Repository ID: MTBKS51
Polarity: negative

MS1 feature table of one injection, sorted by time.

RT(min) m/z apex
4.15 134.983 1.5e1
4.15 112.981 5.1e0
4.17 205.051 1.4e1
4.17 757.230 1.2e1
4.17 146.041 7.1e0
4.18 661.112 7.1e0
4.18 581.186 7.1e0
4.18 114.942 6.1e0
4.19 624.180 1.4e1
4.19 112.987 7.1e0
4.20 137.007 4.1e1
4.20 566.131 1.2e1
4.20 164.044 1.2e1
4.21 173.870 1.3e1
4.21 162.983 1.2e1
4.22 635.256 1.7e1
4.22 814.331 1.1e1
4.22 118.993 1.1e1
4.23 829.308 3.1e1
4.25 742.048 1.5e1
4.25 117.930 9.5e0
4.26 709.113 3.4e1
4.26 431.101 2.5e1
4.26 996.249 1.2e1
4.26 620.100 1.0e1
4.26 103.916 6.1e0
4.27 467.021 2.8e1
4.27 160.041 2.6e1
4.27 792.997 1.7e1
4.27 734.068 1.6e1
4.27 115.922 1.0e1
4.28 683.041 1.4e1
4.28 939.241 1.3e1
4.29 335.044 4.1e1
4.29 113.028 1.2e1
4.29 291.055 1.1e1
4.31 419.139 1.1e1
4.32 581.189 4.1e1
4.33 100.931 5.1e0
4.34 436.067 3.7e1
